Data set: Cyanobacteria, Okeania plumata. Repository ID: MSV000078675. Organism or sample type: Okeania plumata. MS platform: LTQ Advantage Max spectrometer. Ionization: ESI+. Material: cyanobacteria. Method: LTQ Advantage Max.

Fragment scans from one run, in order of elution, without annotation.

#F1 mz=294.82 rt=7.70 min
Strong, above 10% of base peak at m/z 276.2507 / 158.9367 / 181.1025 / 277.1444 / 262.2361 / 236.1347 / 286.1411 / 199.1646 / 271.1914 / 235.2082.
Weak, below 10% at m/z 212.1471 / 217.2243 / 264.2231 / 263.1249 / 191.2279 / 148.0309 / 181.9388 / 178.1924 / 234.0984 / 211.1257 / 247.9552 / 218.0792.

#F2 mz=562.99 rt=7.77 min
Strong, above 10% of base peak at m/z 492.4379 / 446.1129 / 544.0812 / 446.7231 / 413.3109 / 415.3041 / 544.8976 / 481.7775 / 454.7476 / 380.8515 / 545.5276 / 339.1059 / 430.9229 / 516.8186 / 546.1523.
Weak, below 10% at m/z 361.2849 / 217.1136 / 548.5835 / 533.9395 / 449.0073 / 526.3687 / 470.1947.

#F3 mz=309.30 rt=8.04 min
Strong, above 10% of base peak at m/z 249.0431 / 277.2166 / 178.0942 / 291.1416 / 285.8521 / 252.9344 / 259.1315 / 299.7128.
Weak, below 10% at m/z 265.1448 / 217.0685 / 271.0370 / 260.9861 / 292.2740 / 242.1384 / 152.9855 / 241.2317 / 221.0917 / 146.9066 / 161.1348 / 115.8898 / 296.7389 / 270.2845.

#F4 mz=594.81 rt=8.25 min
Strong, above 10% of base peak at m/z 576.0771 / 577.1323 / 578.2672 / 585.0886 / 559.0355 / 522.0980 / 550.2595 / 479.4272 / 429.3290 / 567.9255 / 390.2420 / 482.1946 / 441.8861 / 513.8231 / 462.9824 / 477.3097 / 497.3766 / 433.2584 / 358.3089 / 585.7781 / 505.1233 / 525.7844.

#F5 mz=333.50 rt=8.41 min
Strong, above 10% of base peak at m/z 202.0415 / 315.1860 / 201.0217 / 301.1385 / 316.2950 / 302.2724 / 173.0519 / 149.1915 / 275.3163 / 166.8897 / 296.7669 / 276.1838.
Weak, below 10% at m/z 177.1656 / 317.8113 / 310.2621 / 254.2118 / 287.3248 / 147.0268 / 173.9477 / 305.2417 / 318.8295 / 311.1231.

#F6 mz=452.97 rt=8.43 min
Strong, above 10% of base peak at m/z 249.0932 / 397.8678 / 435.2258 / 340.0830 / 396.9781 / 436.0933 / 337.6998 / 398.8105.
Weak, below 10% at m/z 284.7403 / 420.4037 / 443.8779 / 374.1060 / 422.9855 / 339.3239 / 386.4022 / 409.2271 / 421.7751 / 442.4155 / 406.8021 / 323.7892 / 430.2075 / 364.2213.

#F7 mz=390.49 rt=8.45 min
Strong, above 10% of base peak at m/z 373.2790 / 382.4400 / 258.8573 / 262.8681 / 330.2900 / 285.8988 / 384.3739 / 290.9494 / 328.1519 / 339.7048 / 245.1960 / 365.6768 / 166.0042 / 326.8737 / 146.9540 / 273.2998 / 381.2402 / 330.9478 / 358.2106 / 359.0292 / 374.3504 / 161.9441.

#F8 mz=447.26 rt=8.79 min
Strong, above 10% of base peak at m/z 350.1807 / 349.0331 / 391.6573 / 348.3213.
Weak, below 10% at m/z 304.0389 / 392.4199 / 429.0561 / 278.7610 / 346.8663 / 375.0607 / 304.8367 / 390.4237 / 389.3250 / 344.9941 / 415.2670 / 438.0016 / 344.1115 / 374.3196 / 315.7277 / 278.0463 / 219.1026 / 388.2765.

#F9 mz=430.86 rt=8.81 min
Strong, above 10% of base peak at m/z 413.2001 / 412.1663 / 421.0749 / 299.0406 / 414.2273 / 359.2766 / 317.0162 / 300.0432 / 371.2917 / 229.1376 / 308.1011 / 385.4123 / 247.3009 / 421.8802 / 394.7388 / 318.1574 / 265.1169 / 315.7269 / 360.0383 / 189.2104 / 364.6895 / 301.9670.

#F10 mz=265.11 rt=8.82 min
Strong, above 10% of base peak at m/z 247.1208 / 209.2144 / 219.0870 / 206.2221 / 193.1484 / 237.0190 / 208.0560 / 233.2647 / 217.2236 / 235.1042.
Weak, below 10% at m/z 144.9084 / 195.1462 / 187.1998 / 221.2664 / 149.1979 / 184.9892 / 258.9236 / 167.2170 / 127.9420 / 201.1211 / 152.8930 / 194.0167.

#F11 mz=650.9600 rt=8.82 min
Strong, above 10% of base peak at m/z 632.4947 / 447.1444 / 633.3289 / 485.0985 / 642.1034 / 536.3730 / 606.3073 / 641.3562 / 513.4880 / 606.9430 / 620.1770 / 549.1506 / 607.5479 / 537.6154 / 535.2916 / 605.3091 / 503.2457 / 560.2504 / 634.5300 / 504.2221 / 562.1914 / 590.3035.

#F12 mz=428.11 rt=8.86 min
Strong, above 10% of base peak at m/z 326.0757 / 301.2391 / 315.0807 / 391.8210 / 419.0574 / 262.7253 / 381.9388 / 330.2520 / 409.4628 / 328.1265 / 387.9723 / 412.6805 / 310.9161 / 344.1113 / 410.1852 / 396.0059 / 312.0594 / 389.8094 / 419.7483 / 351.9737 / 397.8752 / 382.8891.

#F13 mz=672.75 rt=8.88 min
Strong, above 10% of base peak at m/z 654.4662 / 541.1919 / 557.1729 / 655.3197 / 617.7922 / 663.3380 / 540.0719 / 591.2771 / 656.9163 / 627.1759 / 601.5781 / 623.0574 / 661.9454 / 583.0085 / 558.2332 / 526.1566 / 640.3434 / 525.0253 / 542.1965 / 664.5046 / 539.0132 / 637.2057.

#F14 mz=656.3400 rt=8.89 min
Strong, above 10% of base peak at m/z 638.1377 / 567.4960 / 452.1434 / 541.2321 / 620.0751 / 590.8622 / 646.8862 / 543.5813 / 528.6116 / 595.9540 / 525.3846 / 575.8007 / 639.7477 / 612.5455 / 611.6057 / 594.6335 / 495.2728 / 643.8463 / 589.8724 / 509.1015 / 640.4507 / 648.7611.

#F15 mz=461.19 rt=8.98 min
Strong, above 10% of base peak at m/z 443.2425 / 346.1255 / 452.0126 / 301.0830 / 364.3750 / 299.1433 / 261.1008 / 243.1566 / 330.2867 / 392.7252 / 247.1491 / 347.1988 / 348.2597 / 384.2113 / 215.0142 / 444.2635 / 425.4217 / 429.1712 / 358.4063 / 219.1373 / 370.6672 / 396.8060.

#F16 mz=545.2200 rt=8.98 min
Strong, above 10% of base peak at m/z 473.2139 / 527.2076 / 431.2957 / 428.1016 / 510.0605 / 535.6876 / 528.6102 / 345.1710 / 527.9641 / 536.5426 / 531.6454 / 508.6913 / 398.1724 / 414.1470 / 501.3627 / 447.2136 / 512.6538 / 412.2987 / 429.1256 / 464.0785 / 526.0612.
Weak, below 10% at m/z 523.6631.

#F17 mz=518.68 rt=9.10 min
Strong, above 10% of base peak at m/z 509.4454 / 500.1596 / 501.2631 / 387.1089 / 357.3311 / 508.5611 / 368.9865 / 506.0056 / 487.2982 / 367.3106 / 430.4914 / 462.6567 / 482.3129 / 332.1927 / 335.2300 / 497.9846 / 459.3257 / 421.2601 / 452.3293 / 359.2566 / 494.8492 / 403.1415.

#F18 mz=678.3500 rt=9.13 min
Strong, above 10% of base peak at m/z 660.2211 / 661.5358 / 669.0889 / 597.5786 / 596.7623 / 647.6476 / 606.4529 / 634.5266 / 662.3633 / 588.0630 / 655.8010 / 516.1569.
Weak, below 10% at m/z 564.9946 / 616.4753 / 646.5876 / 656.6471 / 635.6558 / 559.2764 / 517.2823 / 625.3117 / 512.4164 / 456.9423.

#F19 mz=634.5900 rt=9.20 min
Strong, above 10% of base peak at m/z 616.2441 / 625.1596 / 570.4076 / 623.1963 / 617.2769 / 472.3422 / 590.4570 / 520.4275 / 571.2822 / 597.9438 / 602.2950 / 607.0293 / 613.0085 / 522.2382 / 579.7422 / 581.5055 / 552.8323 / 563.2471 / 618.1115 / 603.5016 / 503.2422 / 562.0692.

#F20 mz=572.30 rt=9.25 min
Strong, above 10% of base peak at m/z 554.4208 / 469.2341 / 528.4043 / 452.1070 / 562.8824 / 440.9862 / 555.3277 / 553.5394 / 561.0062 / 475.1203 / 457.2010 / 540.3132 / 424.1662 / 510.2846 / 411.2745 / 551.6924 / 423.1848 / 523.3000 / 536.1710 / 425.2096 / 439.0747 / 506.3277.

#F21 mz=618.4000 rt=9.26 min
Strong, above 10% of base peak at m/z 600.0691 / 608.9734 / 487.2477 / 552.1619 / 471.4818 / 542.3586 / 537.1783 / 576.9001 / 609.8199 / 564.0780 / 564.6978 / 469.0407 / 589.8333 / 595.1300 / 537.8478 / 456.3582 / 573.6118 / 601.4272 / 586.6251 / 520.3981 / 600.8262 / 547.2626.

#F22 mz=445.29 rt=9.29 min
Strong, above 10% of base peak at m/z 427.1196 / 313.8297 / 245.0666 / 261.0601 / 296.0941 / 243.0790 / 435.4812 / 428.3185 / 233.1518 / 436.4860 / 401.2387 / 332.1194 / 423.6820 / 381.0074 / 269.0045 / 409.0710 / 200.9795 / 433.6646.
Weak, below 10% at m/z 402.3792 / 185.0049 / 251.2895 / 418.1552.

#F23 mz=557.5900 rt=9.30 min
Strong, above 10% of base peak at m/z 539.2800 / 548.1369 / 540.2308 / 442.0153 / 526.6245 / 548.8954 / 426.1684 / 513.5203 / 525.5948 / 467.9732 / 534.8632 / 492.4414 / 521.2920 / 476.4893 / 445.2502 / 311.0136 / 444.3036 / 534.1819 / 428.9755 / 411.0282 / 424.1029 / 439.1357.

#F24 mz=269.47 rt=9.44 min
Strong, above 10% of base peak at m/z 252.0039 / 241.1244 / 251.1496 / 159.1826 / 211.1432 / 237.2316 / 253.0054 / 255.3089 / 148.0867 / 176.9241 / 205.2455 / 213.1366 / 197.0251 / 222.9538 / 85.9704 / 260.2134 / 223.8590 / 227.0721 / 195.2262 / 101.0924.
Weak, below 10% at m/z 130.0724 / 190.8961.

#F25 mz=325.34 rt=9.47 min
Strong, above 10% of base peak at m/z 307.0639 / 293.1749 / 289.7869 / 316.0844 / 316.6945 / 279.1281 / 302.1758 / 235.1644 / 319.6739 / 223.1021 / 261.7446 / 281.0051 / 279.9889 / 231.2886 / 245.2809 / 233.0910 / 294.9680 / 211.9577.
Weak, below 10% at m/z 166.0805 / 196.9400 / 309.2143 / 239.1371.

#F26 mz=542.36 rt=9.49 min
Strong, above 10% of base peak at m/z 453.1393 / 452.2626 / 524.1541 / 425.1206.
Weak, below 10% at m/z 424.2592 / 427.1602 / 461.4120 / 525.2676 / 532.7617.

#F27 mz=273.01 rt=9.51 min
Strong, above 10% of base peak at m/z 255.1260 / 245.2026 / 257.1318 / 249.9210 / 158.9592 / 217.2040 / 264.1738 / 216.1739 / 207.1044 / 171.1228 / 219.2292 / 266.9892 / 203.1794.
Weak, below 10% at m/z 147.0822 / 227.2592 / 173.2036 / 255.9761 / 100.1296 / 205.1526 / 185.1667 / 211.2507 / 221.0211.

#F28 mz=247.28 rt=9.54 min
Strong, above 10% of base peak at m/z 219.2051 / 119.9459 / 203.1867 / 202.1264 / 229.0685.
Weak, below 10% at m/z 177.0423 / 201.2489 / 173.1625 / 147.0667 / 161.0356 / 211.2218 / 186.9321 / 230.0954 / 149.8939 / 185.1018 / 174.1212 / 159.2017 / 95.1316 / 239.0108.

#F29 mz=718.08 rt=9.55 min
Strong, above 10% of base peak at m/z 512.9847 / 700.1428 / 699.2338 / 708.5380 / 673.4601 / 556.4659 / 570.3474 / 584.1992 / 513.8864 / 674.2399 / 605.1915 / 685.8369 / 652.0845 / 701.0532 / 555.6703 / 586.2074.
Weak, below 10% at m/z 602.5686 / 618.6475 / 687.3866 / 447.0410 / 657.9288 / 702.4609.

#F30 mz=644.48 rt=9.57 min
Strong, above 10% of base peak at m/z 626.4662 / 635.0480 / 627.5144 / 513.1179 / 622.3518 / 628.6368 / 605.3376 / 612.5848 / 529.1299 / 625.8599 / 613.6141 / 625.1821 / 599.4934 / 555.2408 / 590.2955 / 497.2498 / 563.5201 / 586.2190 / 443.3168 / 577.7589 / 511.6067 / 444.3517.

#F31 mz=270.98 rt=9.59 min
Strong, above 10% of base peak at m/z 253.0260 / 243.2424 / 158.1239 / 256.2119 / 214.8441 / 211.2484 / 254.0657 / 172.1506 / 196.8616 / 185.0346 / 112.0077 / 162.1283 / 169.1491 / 109.1390 / 241.0786 / 238.1622 / 205.9396 / 113.1465 / 228.0552 / 223.2078.
Weak, below 10% at m/z 98.1039 / 85.9653.

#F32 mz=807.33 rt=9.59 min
Strong, above 10% of base peak at m/z 789.3444 / 788.3636 / 775.5582 / 791.1327 / 726.2141 / 717.2664 / 790.3138 / 727.3480 / 644.5804 / 763.2004 / 746.5377 / 603.3442 / 780.7454 / 676.6862 / 774.4978 / 645.5294 / 699.3625 / 779.6001 / 766.2952 / 718.5306 / 747.4965 / 614.1992.

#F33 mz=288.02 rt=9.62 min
Strong, above 10% of base peak at m/z 270.2363 / 279.0090 / 203.9792 / 189.1350 / 256.2245 / 176.9799 / 271.3204 / 109.0560 / 217.8388 / 229.1869 / 260.9017 / 227.9922 / 190.0783 / 206.0729 / 242.2641 / 157.9953 / 159.1612 / 160.0257 / 255.0786.
Weak, below 10% at m/z 165.1082 / 230.2502 / 168.0449.

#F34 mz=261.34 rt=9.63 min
Strong, above 10% of base peak at m/z 243.1806 / 146.9918 / 215.0942 / 225.1324 / 203.1441 / 201.0479 / 112.9868 / 85.0408 / 187.0573 / 161.1494 / 205.1566 / 173.1371 / 234.1341.
Weak, below 10% at m/z 149.0224 / 145.0962 / 233.1985 / 183.1156 / 169.0484 / 115.0499 / 147.9139 / 213.1257 / 175.2043.

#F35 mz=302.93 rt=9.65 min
Strong, above 10% of base peak at m/z 285.2175 / 293.9925 / 257.1679 / 189.1573 / 245.8979 / 243.1164 / 108.9949 / 259.2933 / 275.1382.
Weak, below 10% at m/z 267.1550 / 279.2565 / 147.1136 / 227.1728 / 225.0742 / 116.0125 / 215.1084 / 294.9156 / 288.2350 / 127.0021 / 177.1126 / 290.9445 / 285.9834.

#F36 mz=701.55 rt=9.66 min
Strong, above 10% of base peak at m/z 475.0594 / 683.2238 / 684.2028 / 497.0521 / 692.2531 / 437.3508 / 628.9911 / 679.2716 / 685.7680 / 570.3995 / 536.2430 / 644.1205 / 611.1713 / 476.2724 / 629.9272.
Weak, below 10% at m/z 402.3596 / 670.8453 / 554.5704 / 669.0978 / 383.0685 / 581.3546 / 473.0933.

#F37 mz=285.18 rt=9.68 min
Strong, above 10% of base peak at m/z 270.6998 / 267.1512 / 252.8985 / 177.0952.
Weak, below 10% at m/z 257.1923 / 269.6980 / 235.1891 / 243.1148 / 225.1795 / 272.8117 / 276.7335 / 229.1480 / 120.8972 / 146.0222 / 275.8571 / 215.2608 / 211.8988 / 185.0594.

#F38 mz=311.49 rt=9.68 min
Strong, above 10% of base peak at m/z 293.1966 / 294.3469 / 279.0519 / 255.3180 / 273.9031 / 275.1757 / 265.1462 / 302.6776 / 177.1739 / 241.0190 / 166.1498 / 280.1575 / 214.7821 / 121.0995 / 253.3086 / 199.2249 / 283.0967 / 243.2752 / 277.0286 / 152.9713 / 268.2207 / 240.1434.

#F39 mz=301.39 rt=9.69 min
Strong, above 10% of base peak at m/z 283.0770 / 292.7294 / 284.1556 / 268.9314 / 272.0296 / 243.0689 / 285.1102 / 240.8610 / 227.1550 / 244.1551 / 280.7349 / 130.1199 / 131.1287 / 147.1459 / 125.0604 / 244.9429 / 272.9515 / 177.1385 / 188.0599 / 215.2241.
Weak, below 10% at m/z 256.3127 / 173.0259.

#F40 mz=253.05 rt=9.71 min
Strong, above 10% of base peak at m/z 235.2346 / 225.1664 / 217.1347 / 197.0600 / 134.9030.
Weak, below 10% at m/z 207.0522 / 119.0349 / 181.1371 / 126.8913 / 175.1990 / 239.9903 / 195.0453 / 183.0755 / 238.2458 / 179.1748 / 163.1437 / 125.1194 / 110.9056 / 248.1080 / 193.1135 / 155.1326 / 225.8673.

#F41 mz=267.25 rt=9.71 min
Strong, above 10% of base peak at m/z 235.0739 / 209.1830 / 217.2079 / 249.1451.
Weak, below 10% at m/z 177.0714 / 193.0747 / 211.1779 / 161.2041 / 207.0831 / 250.2411.

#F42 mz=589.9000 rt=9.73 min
Strong, above 10% of base peak at m/z 571.3100 / 580.3590 / 572.3768 / 474.2364 / 508.4146 / 509.6231 / 378.3736 / 458.0759 / 514.6749 / 545.1755 / 553.1984 / 558.9401 / 428.4976 / 569.3489 / 443.2538 / 573.5507 / 490.3017 / 457.0377 / 560.4171 / 469.9691 / 541.5988 / 577.3914.

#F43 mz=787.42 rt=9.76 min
Strong, above 10% of base peak at m/z 769.4537 / 768.5857 / 770.3871 / 698.4497 / 655.4492 / 697.6842 / 729.1282 / 687.5901 / 743.3678 / 625.4515 / 775.0389 / 624.5865 / 671.9698 / 640.9427 / 656.4181 / 705.5172 / 733.0236 / 707.1699.
Weak, below 10% at m/z 736.5251 / 626.4726 / 577.2249 / 777.8779.

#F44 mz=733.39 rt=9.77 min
Strong, above 10% of base peak at m/z 715.4510 / 714.4935 / 716.3987 / 723.9937 / 643.7007 / 702.4275 / 617.1444 / 688.2810 / 415.1591 / 690.3345 / 652.1619 / 601.3861 / 710.8689 / 529.0470 / 668.4478 / 678.9860 / 613.4838 / 697.3199.
Weak, below 10% at m/z 633.4777 / 706.4578 / 634.3891 / 646.8071.

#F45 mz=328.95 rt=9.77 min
Strong, above 10% of base peak at m/z 252.7828 / 319.8931 / 311.1680 / 279.1956 / 301.1107 / 282.1321 / 250.9168 / 313.8560 / 238.2163 / 299.3086 / 181.9842 / 234.1923 / 297.2014 / 263.8583 / 293.1220 / 283.2403 / 285.1299 / 272.2660 / 212.9056 / 192.9987 / 320.8677 / 225.1504.

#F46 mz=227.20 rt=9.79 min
Strong, above 10% of base peak at m/z 191.1543 / 209.2115 / 135.0737 / 213.1030 / 109.0755 / 195.1125 / 95.0028 / 120.9872 / 155.0284 / 96.9904 / 149.1355 / 112.9047 / 81.0262 / 177.1952 / 185.1379 / 92.9455 / 82.8694 / 111.1068 / 199.2551.
Weak, below 10% at m/z 167.1963 / 152.9619 / 123.0875.

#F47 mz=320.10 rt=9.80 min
Strong, above 10% of base peak at m/z 262.1891 / 284.3115 / 311.7251 / 302.2884 / 310.8530 / 291.1090 / 297.0621 / 224.9864 / 303.0663 / 262.9526 / 208.2214 / 298.3533 / 226.1740 / 304.2602 / 297.7117 / 274.1906 / 206.2121 / 279.9985 / 288.9218.
Weak, below 10% at m/z 292.3425 / 247.0208 / 169.8395.

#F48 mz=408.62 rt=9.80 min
Strong, above 10% of base peak at m/z 277.0180 / 390.1191 / 391.3137 / 279.2177 / 243.0422 / 363.8500 / 260.9892 / 294.9997 / 344.0661.
Weak, below 10% at m/z 306.2274 / 349.2551 / 399.3186 / 366.2759 / 348.2798 / 249.2446 / 377.3292 / 291.1678 / 308.7622 / 296.2239 / 372.1100 / 373.3631 / 148.1146.

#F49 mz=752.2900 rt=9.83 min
Strong, above 10% of base peak at m/z 734.2372 / 733.2244 / 735.2050 / 742.9318 / 720.6259 / 719.2780 / 590.3877 / 636.8452 / 620.2697 / 663.1172 / 730.3328 / 711.8043 / 687.8091 / 671.2775.
Weak, below 10% at m/z 624.6215 / 689.5275 / 638.4819 / 637.6281 / 729.5725 / 686.5732 / 718.6471 / 704.7953.

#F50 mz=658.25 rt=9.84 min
Strong, above 10% of base peak at m/z 640.4227 / 526.2219 / 578.0192 / 639.6599 / 597.9319 / 593.3297 / 576.3615 / 626.1533 / 511.2539 / 645.7229 / 648.7953 / 543.7725 / 454.1765 / 553.3951 / 614.1540 / 635.8463 / 632.5620 / 592.0365 / 642.4974 / 594.1855 / 612.9155 / 630.8784.

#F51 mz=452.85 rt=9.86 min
Strong, above 10% of base peak at m/z 434.2306 / 340.3013 / 435.1500 / 339.0887 / 423.4652 / 397.8854 / 421.2244 / 381.1266 / 321.3632 / 397.2047 / 249.1136 / 324.1625 / 361.3995 / 395.1266 / 393.4134 / 320.1927 / 354.2717 / 405.4992 / 420.0205 / 408.4923 / 286.9396 / 409.2537.

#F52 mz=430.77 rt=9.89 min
Strong, above 10% of base peak at m/z 412.2297 / 340.9672 / 413.2401 / 421.5143 / 328.1826 / 313.1661 / 327.3646 / 315.1522 / 299.3200 / 422.1817 / 298.6772 / 360.2737 / 398.2570.
Weak, below 10% at m/z 317.2437 / 352.2339 / 370.3249 / 416.4175 / 408.2665 / 265.2647 / 311.1396 / 384.2025 / 318.1564.

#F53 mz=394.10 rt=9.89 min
Strong, above 10% of base peak at m/z 229.0238 / 376.1717 / 201.1408 / 263.0049.
Weak, below 10% at m/z 384.8290 / 247.2014 / 166.0245 / 335.1241 / 387.3676 / 377.0989 / 279.1554 / 386.0685 / 292.1582 / 344.7840 / 362.3649 / 358.2871 / 235.2795 / 281.2101 / 308.9749 / 305.3314 / 200.1525.

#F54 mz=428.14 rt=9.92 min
Strong, above 10% of base peak at m/z 325.9844 / 410.0664 / 419.0408.
Weak, below 10% at m/z 419.9814 / 411.4080 / 315.0057 / 326.7982 / 369.2275 / 398.8849 / 329.1900 / 370.8039 / 269.0231 / 249.1814 / 405.0528 / 414.1790 / 297.2112 / 301.9344 / 251.1996 / 263.1713 / 230.8985.

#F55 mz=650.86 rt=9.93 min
Strong, above 10% of base peak at m/z 641.6083 / 633.4000 / 447.1294 / 485.1926 / 632.4177 / 587.7421 / 634.3472 / 606.1769 / 503.2441 / 488.3800 / 638.4829 / 628.5956 / 618.4550 / 607.5315 / 484.4118 / 486.2725 / 520.3556 / 517.8400 / 623.2140 / 594.7487 / 610.8085 / 591.2749.

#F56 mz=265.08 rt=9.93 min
Strong, above 10% of base peak at m/z 233.2282 / 247.1437 / 236.9825 / 193.0268 / 204.9495 / 208.1276 / 166.0374 / 208.9095 / 111.0547 / 187.1820 / 91.1036 / 163.1623.
Weak, below 10% at m/z 136.9672 / 150.1298 / 204.0647 / 248.2525 / 139.0847 / 245.2624 / 148.0556 / 188.9377 / 112.8576 / 190.0196.

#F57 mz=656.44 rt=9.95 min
Strong, above 10% of base peak at m/z 638.3212 / 509.2870 / 639.1935 / 442.1678 / 424.1123 / 646.9545 / 541.1837 / 494.5255 / 524.7009 / 472.1763 / 508.1722 / 644.9377 / 613.5868 / 624.2818 / 648.0065 / 452.1771 / 485.3400 / 643.8999 / 396.1877 / 629.2112 / 595.9895 / 481.3275.

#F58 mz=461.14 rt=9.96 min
Strong, above 10% of base peak at m/z 443.1963 / 451.9699 / 429.3217 / 413.2422 / 437.5376 / 416.2099 / 444.2858 / 348.2249 / 306.7888 / 415.0823 / 417.1281 / 402.6955 / 439.2847 / 343.9937 / 411.6936 / 452.6572 / 328.1965 / 335.0483 / 336.3988 / 241.0909 / 425.2393 / 199.1124.

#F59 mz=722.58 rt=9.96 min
Strong, above 10% of base peak at m/z 704.2582 / 705.3774 / 706.4973 / 560.1861 / 700.4717 / 691.7615 / 678.4426 / 679.3662 / 575.2907 / 713.5251 / 623.4816 / 677.4658 / 665.1893 / 663.9725 / 710.1097 / 609.3354 / 631.3267 / 561.4147 / 701.4740 / 693.2954 / 640.1578 / 591.2823.

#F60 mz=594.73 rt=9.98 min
Strong, above 10% of base peak at m/z 576.2123 / 577.2399 / 585.5682 / 462.9955 / 429.4507 / 329.9813 / 562.3019 / 583.6503 / 400.8442 / 550.4340 / 572.8011 / 584.6702 / 428.8341 / 586.3181 / 433.3695 / 563.3545 / 453.1477 / 506.2269 / 582.2302 / 536.1024 / 440.6916 / 480.0500.

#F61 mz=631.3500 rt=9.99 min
Strong, above 10% of base peak at m/z 613.1029 / 500.3840 / 614.2493 / 587.2704 / 516.0603 / 499.6863 / 622.4736 / 595.0992 / 569.2203 / 514.2307 / 550.0282 / 538.2262 / 469.1589 / 385.0264 / 592.7301 / 576.1158 / 577.9638 / 540.9770 / 588.3901 / 566.7273 / 482.0901 / 561.4841.

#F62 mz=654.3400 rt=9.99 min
Strong, above 10% of base peak at m/z 636.2662 / 637.4000 / 609.9938 / 622.2078 / 644.8960 / 639.0432 / 426.2912 / 492.3950 / 540.2864 / 572.3754 / 635.2001 / 624.7217 / 590.1089 / 491.4658 / 604.3723 / 523.3363 / 598.1223 / 628.6104.
Weak, below 10% at m/z 473.0074 / 600.3337 / 618.0860 / 619.0991.

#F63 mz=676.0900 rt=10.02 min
Strong, above 10% of base peak at m/z 658.3344 / 657.4744 / 513.2727 / 666.6677 / 643.2402 / 544.2894 / 649.1494 / 510.0581 / 639.3784 / 644.4495 / 663.8475 / 659.5148 / 643.8417 / 585.9266 / 429.0342 / 632.4290 / 528.3489 / 594.6050 / 560.7562 / 521.3130 / 653.9850 / 543.2186.
